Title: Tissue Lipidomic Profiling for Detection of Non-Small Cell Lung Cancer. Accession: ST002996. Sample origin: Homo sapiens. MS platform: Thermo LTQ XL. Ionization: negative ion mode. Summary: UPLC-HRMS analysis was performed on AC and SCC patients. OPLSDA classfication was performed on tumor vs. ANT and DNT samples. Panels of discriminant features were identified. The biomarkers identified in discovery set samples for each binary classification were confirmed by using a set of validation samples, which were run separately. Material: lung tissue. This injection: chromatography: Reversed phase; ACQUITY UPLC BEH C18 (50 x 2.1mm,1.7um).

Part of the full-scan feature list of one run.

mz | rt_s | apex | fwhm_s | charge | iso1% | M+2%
735.5299 | 246 | 6.3e4 | 11 | - | - | -
776.5338 | 246 | 5.9e4 | 18 | - | - | -
726.5064 | 246 | 5.1e4 | 20 | - | - | -
176.9607 | 246 | 4.5e4 | 53 | - | - | -
192.0037 | 246 | 3.2e4 | 9 | - | - | -
215.1277 | 246 | 3.2e4 | 19 | - | - | -
127.0133 | 246 | 3.0e4 | 31 | - | - | -
423.3261 | 247 | 5.6e4 | 62 | - | - | -
169.0501 | 247 | 3.0e4 | 32 | - | - | -
159.9741 | 247 | 2.7e4 | 6 | - | - | -
118.9909 | 247 | 2.6e4 | 15 | - | - | -
903.4608 | 249 | 1.0e5 | 16 | 2 | 139 | -
726.5751 | 249 | 6.3e4 | 13 | - | - | -
179.0448 | 249 | 3.9e4 | 51 | - | - | -
907.6074 | 249 | 3.8e4 | 11 | - | - | -
140.0239 | 249 | 3.7e4 | 11 | - | - | -
871.6515 | 250 | 7.3e4 | 26 | 1 | 62 | -
212.8483 | 250 | 6.9e4 | 31 | - | - | -
752.5220 | 250 | 6.8e4 | 45 | - | - | -
750.5065 | 250 | 5.0e4 | 19 | - | - | -
303.2322 | 250 | 4.2e4 | 14 | - | - | -
179.0548 | 250 | 3.5e4 | 47 | - | - | -
407.1680 | 250 | 3.5e4 | 16 | - | - | -
695.5609 | 251 | 3.6e5 | 12 | 1 | 48 | 19
883.5234 | 251 | 2.6e5 | 17 | - | - | -
802.5227 | 251 | 2.5e5 | 19 | 1 | 47 | -
173.1169 | 251 | 3.2e4 | 16 | - | - | -
731.4842 | 251 | 3.2e4 | 9 | - | - | -
136.0388 | 251 | 3.1e4 | 9 | - | - | -
898.6155 | 251 | 3.0e4 | 17 | - | - | -
133.9980 | 252 | 5.3e5 | 8 | - | - | -
855.5016 | 252 | 2.0e5 | 31 | 1 | 56 | -
725.5711 | 252 | 1.0e5 | 12 | - | - | -
191.1064 | 252 | 5.3e4 | 95 | - | - | -
338.1967 | 252 | 3.9e4 | 15 | - | - | -
829.5406 | 252 | 3.9e4 | 17 | - | - | -
902.5790 | 252 | 3.8e4 | 11 | - | - | -
720.5773 | 252 | 3.6e4 | 9 | - | - | -
678.5531 | 252 | 3.6e4 | 27 | - | - | -
145.9981 | 253 | 5.3e5 | 15 | - | - | -
849.5464 | 253 | 2.0e5 | 25 | - | - | -
962.6488 | 253 | 1.5e5 | 14 | 1 | 59 | -
564.4021 | 253 | 1.2e5 | 14 | - | - | -
785.5488 | 253 | 8.5e4 | 19 | - | - | -
666.4485 | 253 | 7.1e4 | 12 | - | - | -
173.9931 | 253 | 6.4e4 | 96 | - | - | -
805.5417 | 253 | 4.5e4 | 8 | - | - | -
193.0858 | 253 | 3.8e4 | 38 | - | - | -
204.9879 | 253 | 3.2e4 | 22 | - | - | -
160.0502 | 253 | 3.2e4 | 12 | - | - | -
481.3310 | 253 | 3.0e4 | 12 | - | - | -
887.6482 | 254 | 4.8e5 | 21 | 1 | 50 | -
761.5440 | 254 | 2.2e5 | 13 | 1 | 52 | -
757.4983 | 254 | 2.2e5 | 18 | 1 | 47 | -
854.5898 | 254 | 1.3e5 | 47 | - | - | -
732.5166 | 254 | 1.1e5 | 15 | 1 | 62 | -
867.5564 | 254 | 2.9e4 | 17 | - | - | -
369.3364 | 256 | 1.5e5 | 12 | 1 | 33 | -
125.8984 | 256 | 3.8e4 | 7 | - | - | -
170.0095 | 256 | 3.3e4 | 19 | - | - | -
150.9900 | 256 | 3.1e4 | 15 | - | - | -
717.4698 | 257 | 1.8e5 | 24 | 1 | 41 | -
917.5378 | 258 | 3.4e5 | 14 | 1 | 61 | -
946.6527 | 258 | 2.3e5 | 14 | 1 | 62 | 23
132.0552 | 258 | 4.0e4 | 17 | - | - | -
162.0295 | 258 | 3.5e4 | 11 | - | - | -
118.0394 | 258 | 3.3e4 | 24 | - | - | -
840.5752 | 258 | 3.2e4 | 18 | - | - | -
208.8476 | 258 | 3.2e4 | 7 | - | - | -
149.0454 | 258 | 2.5e4 | 11 | - | - | -
831.5010 | 259 | 2.6e5 | 33 | - | - | -
898.5584 | 259 | 2.5e5 | 8 | 1 | 49 | 23
916.6409 | 259 | 9.9e4 | 8 | 1 | 66 | -
716.5220 | 259 | 6.6e4 | 18 | - | - | -
780.4806 | 259 | 6.0e4 | 19 | - | - | -
299.9182 | 259 | 4.6e4 | 34 | - | - | -
125.0228 | 259 | 4.2e4 | 47 | - | - | -
192.0037 | 259 | 3.7e4 | 19 | - | - | -
661.5183 | 259 | 3.4e4 | 11 | - | - | -
134.8636 | 260 | 1.2e5 | 21 | - | - | -
122.0231 | 260 | 9.2e4 | 90 | - | - | -
109.0391 | 260 | 7.1e4 | 29 | - | - | -
833.5116 | 260 | 6.2e4 | 27 | - | - | -
728.8930 | 260 | 5.9e4 | 13 | 2 | 92 | -
849.6028 | 260 | 3.6e4 | 11 | - | - | -
109.9979 | 260 | 3.3e4 | 21 | - | - | -
164.0339 | 260 | 3.1e4 | 26 | - | - | -
133.9980 | 261 | 5.4e5 | 11 | 1 | 8 | -
869.5326 | 261 | 5.1e5 | 15 | - | - | -
145.9980 | 261 | 4.9e5 | 5 | - | - | -
848.5435 | 261 | 3.5e5 | 27 | - | - | -
714.5067 | 261 | 1.7e5 | 14 | 1 | 49 | -
760.4896 | 261 | 1.5e5 | 23 | 1 | 66 | -
526.4463 | 261 | 1.5e5 | 13 | 1 | 38 | -
869.6377 | 261 | 1.3e5 | 15 | 1 | 60 | -
742.5377 | 261 | 9.4e4 | 9 | 1 | 33 | -
693.4690 | 261 | 5.6e4 | 20 | - | - | -
137.0341 | 261 | 4.0e4 | 79 | - | - | -
760.5424 | 261 | 3.9e4 | 13 | - | - | -
195.0399 | 263 | 2.0e5 | 190 | - | - | -
740.5196 | 263 | 1.6e5 | 25 | 1 | 51 | -
180.0036 | 263 | 4.5e4 | 22 | - | - | -
669.4932 | 263 | 3.7e4 | 15 | - | - | -
223.1329 | 263 | 3.1e4 | 14 | - | - | -
197.0090 | 263 | 2.8e4 | 25 | - | - | -
140.0103 | 263 | 2.8e4 | 12 | - | - | -
1146.5515 | 263 | 2.6e4 | 5 | - | - | -
659.5105 | 264 | 1.6e5 | 13 | - | - | -
787.5199 | 264 | 1.3e5 | 13 | - | - | -
116.0337 | 264 | 5.8e4 | 101 | - | - | -
185.0806 | 264 | 5.2e4 | 80 | - | - | -
594.4340 | 264 | 4.7e4 | 12 | - | - | -
909.5397 | 264 | 4.5e4 | 8 | - | - | -
199.0962 | 264 | 3.6e4 | 8 | - | - | -
139.9974 | 264 | 3.1e4 | 8 | - | - | -
870.5373 | 265 | 2.6e5 | 15 | - | - | -
163.0022 | 265 | 5.6e4 | 75 | - | - | -
1058.6668 | 265 | 5.1e4 | 11 | - | - | -
709.5048 | 265 | 4.2e4 | 8 | - | - | -
130.0494 | 265 | 3.9e4 | 65 | - | - | -
225.1121 | 265 | 3.8e4 | 11 | - | - | -
215.9927 | 265 | 3.6e4 | 16 | - | - | -
1167.6986 | 266 | 3.1e5 | 20 | 1 | 71 | 33
127.0384 | 266 | 5.0e4 | 12 | - | - | -
175.0247 | 266 | 3.5e4 | 21 | - | - | -
313.2379 | 266 | 3.1e4 | 12 | - | - | -
155.0345 | 266 | 3.1e4 | 6 | - | - | -
227.1277 | 266 | 2.7e4 | 11 | - | - | -
145.9980 | 267 | 6.3e5 | 14 | - | - | -
133.9980 | 267 | 4.8e5 | 6 | - | - | -
216.0119 | 267 | 1.4e5 | 185 | - | - | -
695.5094 | 267 | 8.6e4 | 19 | - | - | -
144.0552 | 267 | 5.0e4 | 39 | - | - | -
117.0176 | 267 | 3.9e4 | 52 | - | - | -
502.3924 | 267 | 3.9e4 | 8 | - | - | -
118.9909 | 267 | 2.8e4 | 12 | - | - | -
719.4868 | 269 | 5.5e5 | 20 | 1 | 49 | 14
660.5151 | 269 | 6.1e4 | 12 | - | - | -
860.5272 | 269 | 5.6e4 | 16 | - | - | -
863.5031 | 269 | 5.6e4 | 11 | - | - | -
890.6058 | 269 | 4.9e4 | 24 | - | - | -
157.0855 | 269 | 4.9e4 | 18 | - | - | -
126.0010 | 269 | 4.2e4 | 27 | - | - | -
1066.6498 | 269 | 3.5e4 | 13 | - | - | -
1058.1646 | 269 | 3.5e4 | 11 | - | - | -
127.9973 | 269 | 3.5e4 | 55 | - | - | -
543.4364 | 269 | 3.0e4 | 11 | - | - | -
308.0979 | 269 | 2.8e4 | 11 | - | - | -
183.0654 | 269 | 2.6e4 | 26 | - | - | -
552.4620 | 270 | 4.3e5 | 13 | 1 | 40 | -
813.5358 | 270 | 1.6e5 | 13 | - | - | -
878.5848 | 270 | 1.6e5 | 11 | 1 | 57 | -
899.5259 | 270 | 1.5e5 | 14 | 1 | 62 | -
820.5675 | 270 | 1.2e5 | 15 | - | - | -
1071.6735 | 270 | 6.1e4 | 16 | - | - | -
824.5087 | 270 | 6.0e4 | 20 | - | - | -
811.5677 | 270 | 5.0e4 | 25 | - | - | -
142.0495 | 270 | 4.2e4 | 18 | - | - | -
134.0456 | 270 | 4.1e4 | 53 | - | - | -
151.0385 | 270 | 3.7e4 | 9 | - | - | -
198.8807 | 270 | 3.6e4 | 8 | - | - | -
149.9817 | 270 | 3.3e4 | 23 | - | - | -
542.4336 | 270 | 3.2e4 | 7 | - | - | -
720.8956 | 271 | 3.4e5 | 24 | 2 | 79 | -
569.4522 | 271 | 5.0e4 | 8 | - | - | -
914.6115 | 271 | 3.4e4 | 11 | - | - | -
685.5265 | 272 | 2.3e5 | 12 | 1 | 47 | -
620.4498 | 272 | 1.1e5 | 9 | 1 | 55 | -
793.5586 | 272 | 7.6e4 | 35 | - | - | -
159.0015 | 272 | 5.0e4 | 19 | - | - | -
215.1277 | 272 | 3.6e4 | 7 | - | - | -
873.6682 | 272 | 3.5e4 | 9 | - | - | -
117.0541 | 272 | 2.7e4 | 18 | - | - | -
810.5048 | 273 | 1.3e5 | 11 | 1 | 52 | -
1071.1720 | 273 | 7.9e4 | 11 | - | - | -
196.9830 | 273 | 7.2e4 | 96 | - | - | -
467.4096 | 273 | 6.9e4 | 13 | - | - | -
201.9882 | 273 | 4.3e4 | 27 | - | - | -
423.3259 | 273 | 4.3e4 | 20 | - | - | -
303.2322 | 273 | 3.6e4 | 13 | - | - | -
186.3884 | 273 | 3.2e4 | 6 | - | - | -
885.5373 | 274 | 4.5e4 | 9 | - | - | -
688.4896 | 274 | 4.4e4 | 14 | - | - | -
856.6051 | 274 | 4.3e4 | 26 | - | - | -
126.0180 | 274 | 3.8e4 | 45 | - | - | -
554.4685 | 274 | 3.8e4 | 9 | - | - | -
283.1907 | 274 | 3.7e4 | 26 | - | - | -
789.5739 | 274 | 3.5e4 | 6 | - | - | -
780.5533 | 274 | 3.0e4 | 9 | - | - | -
904.5989 | 276 | 1.1e5 | 12 | 1 | 68 | -
555.4405 | 276 | 5.9e4 | 68 | - | - | -
873.6021 | 276 | 5.9e4 | 21 | - | - | -
789.1438 | 276 | 5.9e4 | 11 | - | - | -
691.5294 | 276 | 4.8e4 | 12 | - | - | -
743.1384 | 276 | 4.1e4 | 7 | - | - | -
673.5192 | 276 | 4.1e4 | 12 | - | - | -
145.0140 | 276 | 3.8e4 | 32 | - | - | -
179.0700 | 276 | 3.3e4 | 20 | - | - | -
180.9877 | 276 | 3.2e4 | 16 | - | - | -
156.0552 | 276 | 3.0e4 | 7 | - | - | -
638.4754 | 277 | 3.0e5 | 15 | 1 | 37 | -
889.6630 | 277 | 2.6e5 | 18 | 1 | 66 | 17
220.1456 | 277 | 6.8e4 | 16 | - | - | -
218.0096 | 277 | 5.6e4 | 41 | - | - | -
255.2322 | 277 | 5.5e4 | 47 | - | - | -
703.5149 | 277 | 5.0e4 | 14 | - | - | -
118.0394 | 277 | 4.5e4 | 9 | - | - | -
131.0698 | 277 | 4.3e4 | 83 | - | - | -
163.0386 | 277 | 4.0e4 | 31 | - | - | -
133.9980 | 278 | 5.0e5 | 9 | - | - | -
737.4935 | 278 | 2.3e5 | 13 | - | - | -
729.1767 | 278 | 1.1e5 | 11 | 1 | 64 | 50
235.9250 | 278 | 7.6e4 | 13 | - | - | -
221.1536 | 278 | 6.7e4 | 18 | - | - | -
121.9980 | 278 | 6.7e4 | 92 | - | - | -
560.4755 | 278 | 3.4e4 | 12 | - | - | -
506.3340 | 278 | 3.2e4 | 20 | - | - | -
757.4854 | 279 | 8.2e4 | 7 | - | - | -
865.5990 | 279 | 6.6e4 | 14 | - | - | -
229.0244 | 279 | 5.6e4 | 96 | - | - | -
115.0384 | 279 | 5.2e4 | 31 | - | - | -
269.2115 | 279 | 4.5e4 | 12 | - | - | -
207.0498 | 279 | 3.4e4 | 7 | - | - | -
944.6379 | 280 | 1.0e5 | 14 | - | - | -
460.3293 | 280 | 5.3e4 | 28 | - | - | -
790.1446 | 280 | 4.5e4 | 9 | - | - | -
186.1122 | 280 | 4.2e4 | 16 | - | - | -
179.0545 | 280 | 4.1e4 | 7 | - | - | -
132.0551 | 280 | 3.6e4 | 12 | - | - | -
122.0312 | 280 | 3.1e4 | 9 | - | - | -
877.2141 | 281 | 7.5e4 | 7 | 1 | 83 | 79
900.5753 | 281 | 6.8e4 | 8 | - | - | -
676.5374 | 281 | 5.8e4 | 12 | - | - | -
764.5604 | 281 | 4.7e4 | 7 | - | - | -
133.0391 | 281 | 4.4e4 | 19 | - | - | -
841.4785 | 281 | 4.2e4 | 12 | - | - | -
127.9696 | 281 | 4.1e4 | 7 | - | - | -
201.1120 | 281 | 4.0e4 | 63 | - | - | -
661.5183 | 281 | 3.7e4 | 8 | - | - | -
338.1968 | 281 | 3.5e4 | 7 | - | - | -
239.0587 | 283 | 6.2e4 | 7 | - | - | -
131.0334 | 283 | 5.8e4 | 77 | - | - | -
223.1328 | 283 | 3.9e4 | 19 | - | - | -
311.2007 | 283 | 3.5e4 | 16 | - | - | -
818.5535 | 284 | 1.9e5 | 11 | 1 | 57 | -
839.5034 | 284 | 1.6e5 | 13 | - | - | -
781.5690 | 284 | 5.3e4 | 29 | - | - | -
157.0855 | 284 | 4.6e4 | 9 | - | - | -
127.9672 | 284 | 3.8e4 | 7 | - | - | -
777.5353 | 285 | 1.5e5 | 8 | - | - | -
945.6407 | 285 | 5.5e4 | 13 | - | - | -
600.4994 | 285 | 4.7e4 | 12 | - | - | -
215.1278 | 285 | 2.8e4 | 5 | - | - | -
700.9051 | 285 | 2.8e4 | 12 | - | - | -
140.0338 | 285 | 2.5e4 | 8 | - | - | -
227.0200 | 286 | 6.9e4 | 21 | - | - | -
204.9879 | 286 | 6.2e4 | 16 | - | - | -
874.6718 | 286 | 5.6e4 | 7 | - | - | -
231.0149 | 286 | 4.7e4 | 13 | - | - | -
136.9976 | 288 | 3.6e5 | 13 | - | - | -
871.4433 | 288 | 2.8e5 | 7 | - | - | -
136.0137 | 288 | 1.8e5 | 6 | - | - | -
588.4650 | 292 | 4.9e5 | 5 | - | - | -
193.1317 | 293 | 6.3e5 | 14 | - | - | -
946.6541 | 293 | 4.1e5 | 6 | - | - | -
838.5216 | 295 | 6.4e5 | 15 | - | - | -
855.4991 | 295 | 4.9e5 | 14 | - | - | -
781.4903 | 297 | 6.2e5 | 8 | - | - | -
870.5359 | 297 | 5.1e5 | 16 | - | - | -
146.0444 | 298 | 5.9e5 | 11 | - | - | -
810.5238 | 300 | 5.7e5 | 19 | - | - | -
152.9926 | 300 | 3.9e5 | 53 | - | - | -
116.9269 | 301 | 5.7e5 | 15 | - | - | -
133.0127 | 302 | 5.9e5 | 8 | - | - | -
139.0056 | 303 | 6.2e5 | 25 | - | - | -
220.8847 | 303 | 5.4e5 | 10 | - | - | -
128.9659 | 307 | 4.1e5 | 13 | - | - | -
212.0203 | 307 | 2.0e5 | 9 | - | - | -
585.3279 | 308 | 6.0e5 | 21 | - | - | -
185.9932 | 308 | 3.6e5 | 14 | - | - | -
115.9191 | 308 | 2.9e5 | 13 | - | - | -
151.0134 | 308 | 2.0e5 | 13 | - | - | -
134.8931 | 309 | 2.2e5 | 10 | - | - | -
678.5539 | 310 | 3.8e5 | 15 | - | - | -
169.0142 | 310 | 3.0e5 | 42 | - | - | -
895.5338 | 310 | 2.2e5 | 9 | - | - | -
842.5323 | 311 | 2.5e5 | 9 | - | - | -
179.0085 | 311 | 2.2e5 | 19 | - | - | -
237.0256 | 311 | 1.4e5 | 9 | - | - | -
136.9977 | 313 | 6.3e5 | 22 | - | - | -
712.4903 | 313 | 4.5e5 | 50 | - | - | -
185.0092 | 313 | 3.3e5 | 36 | - | - | -
867.5370 | 313 | 2.8e5 | 10 | - | - | -
812.5435 | 313 | 2.5e5 | 9 | 1 | 57 | -
152.0086 | 313 | 1.4e5 | 9 | - | - | -
204.0038 | 314 | 1.5e5 | 10 | - | - | -
870.5841 | 314 | 9.8e4 | 8 | - | - | -
894.5488 | 315 | 1.1e5 | 12 | - | - | -
159.0297 | 315 | 8.4e4 | 7 | - | - | -
176.9927 | 316 | 1.6e5 | 5 | - | - | -
694.5479 | 316 | 1.4e5 | 14 | - | - | -
742.5381 | 316 | 1.4e5 | 16 | - | - | -
765.5688 | 316 | 1.3e5 | 14 | - | - | -
177.0040 | 316 | 9.4e4 | 13 | - | - | -
136.8615 | 316 | 8.2e4 | 8 | - | - | -
714.5024 | 316 | 7.7e4 | 14 | - | - | -
947.3879 | 316 | 7.6e4 | 10 | - | - | -
147.0014 | 316 | 7.0e4 | 22 | - | - | -
163.0135 | 316 | 5.6e4 | 8 | - | - | -
895.4409 | 317 | 1.5e5 | 12 | - | - | -
183.0298 | 317 | 1.0e5 | 40 | - | - | -
173.0080 | 317 | 1.0e5 | 15 | - | - | -
812.5086 | 317 | 9.8e4 | 8 | - | - | -
367.2635 | 317 | 9.5e4 | 10 | - | - | -
949.3926 | 317 | 8.7e4 | 7 | - | - | -
122.0061 | 317 | 5.1e4 | 18 | - | - | -
859.4464 | 318 | 1.2e5 | 13 | - | - | -
151.9973 | 318 | 1.1e5 | 27 | - | - | -
973.3989 | 318 | 1.1e5 | 10 | - | - | -
807.5370 | 318 | 1.0e5 | 9 | - | - | -
129.0177 | 318 | 7.4e4 | 13 | - | - | -
693.5450 | 320 | 2.5e5 | 13 | - | - | -
788.5194 | 320 | 2.2e5 | 7 | - | - | -
249.9772 | 320 | 2.2e5 | 9 | - | - | -
224.0202 | 320 | 1.4e5 | 35 | - | - | -
235.9251 | 320 | 1.3e5 | 8 | - | - | -
229.9362 | 320 | 1.2e5 | 6 | - | - | -
170.0346 | 320 | 6.4e4 | 10 | - | - | -
174.9547 | 321 | 1.9e5 | 33 | - | - | -
164.9927 | 322 | 2.8e5 | 30 | - | - | -
666.0579 | 322 | 9.4e4 | 24 | - | - | -
269.2114 | 322 | 5.8e4 | 22 | - | - | -
946.6531 | 322 | 5.4e4 | 12 | - | - | -
792.5511 | 323 | 8.1e4 | 23 | - | - | -
227.0200 | 323 | 8.0e4 | 27 | - | - | -
161.9931 | 323 | 7.4e4 | 26 | - | - | -
924.3876 | 323 | 6.3e4 | 13 | - | - | -
813.4882 | 323 | 5.2e4 | 14 | - | - | -
207.0035 | 323 | 5.1e4 | 18 | - | - | -
255.2322 | 323 | 5.0e4 | 18 | - | - | -
145.0140 | 323 | 4.9e4 | 19 | - | - | -
194.0194 | 323 | 4.8e4 | 19 | - | - | -
888.5368 | 324 | 3.3e5 | 11 | 1 | 68 | 25
845.4265 | 324 | 2.0e5 | 13 | 1 | 52 | -
834.5630 | 324 | 2.0e5 | 15 | 1 | 39 | -
920.3831 | 324 | 1.0e5 | 12 | - | - | -
242.1753 | 324 | 7.5e4 | 18 | - | - | -
129.0541 | 324 | 7.0e4 | 23 | - | - | -
207.0145 | 324 | 5.7e4 | 14 | - | - | -
219.0147 | 324 | 3.9e4 | 16 | - | - | -
745.4315 | 325 | 1.1e5 | 14 | - | - | -
921.3830 | 325 | 9.7e4 | 22 | 1 | 81 | -
698.9093 | 325 | 7.1e4 | 26 | - | - | -
558.4592 | 325 | 6.5e4 | 11 | - | - | -
168.0038 | 325 | 6.1e4 | 8 | - | - | -
221.0236 | 325 | 6.0e4 | 21 | - | - | -
158.0808 | 325 | 5.4e4 | 24 | - | - | -
186.3767 | 325 | 5.2e4 | 14 | - | - | -
146.0344 | 325 | 5.1e4 | 23 | - | - | -
209.0090 | 325 | 4.9e4 | 17 | - | - | -
162.0295 | 325 | 3.9e4 | 12 | - | - | -
788.5468 | 326 | 6.0e5 | 16 | 1 | 50 | -
136.9976 | 326 | 3.6e5 | 8 | - | - | -
190.0133 | 326 | 1.6e5 | 8 | - | - | -
215.0197 | 326 | 1.1e5 | 12 | - | - | -
745.5726 | 326 | 1.0e5 | 11 | - | - | -
138.0181 | 326 | 9.3e4 | 65 | - | - | -
111.0183 | 326 | 9.3e4 | 31 | - | - | -
830.5326 | 326 | 9.1e4 | 24 | 1 | 43 | -
925.3872 | 326 | 8.0e4 | 9 | - | - | -
116.0337 | 326 | 6.2e4 | 19 | - | - | -
917.3822 | 326 | 5.7e4 | 14 | - | - | -
145.0855 | 326 | 5.2e4 | 8 | - | - | -
184.0139 | 326 | 5.2e4 | 21 | - | - | -
109.0027 | 326 | 4.1e4 | 18 | - | - | -
177.0292 | 326 | 3.3e4 | 13 | - | - | -
923.3830 | 328 | 1.1e5 | 17 | - | - | -
173.0805 | 328 | 8.9e4 | 21 | - | - | -
122.0231 | 328 | 8.6e4 | 24 | - | - | -
918.5446 | 328 | 8.6e4 | 11 | - | - | -
784.5448 | 328 | 7.5e4 | 27 | - | - | -
919.3857 | 328 | 5.7e4 | 13 | - | - | -
297.2427 | 328 | 5.6e4 | 15 | - | - | -
167.0084 | 328 | 4.9e4 | 16 | - | - | -
221.1537 | 328 | 3.8e4 | 11 | - | - | -
808.5489 | 329 | 2.9e5 | 17 | 1 | 53 | -
225.0605 | 329 | 6.3e4 | 11 | - | - | -
154.0131 | 329 | 4.0e4 | 15 | - | - | -
153.0542 | 329 | 2.9e4 | 13 | - | - | -
136.0136 | 330 | 2.0e5 | 22 | - | - | -
733.4825 | 330 | 5.8e4 | 9 | - | - | -
155.0347 | 330 | 5.4e4 | 6 | - | - | -
602.4814 | 330 | 4.8e4 | 9 | - | - | -
186.1122 | 330 | 4.3e4 | 14 | - | - | -
912.4446 | 330 | 3.5e4 | 7 | - | - | -
113.0591 | 330 | 3.3e4 | 10 | - | - | -
814.5607 | 331 | 2.8e5 | 16 | - | - | -
815.4854 | 331 | 1.6e5 | 14 | 1 | 54 | -
271.2270 | 331 | 8.1e4 | 19 | - | - | -
201.9882 | 331 | 7.3e4 | 16 | - | - | -
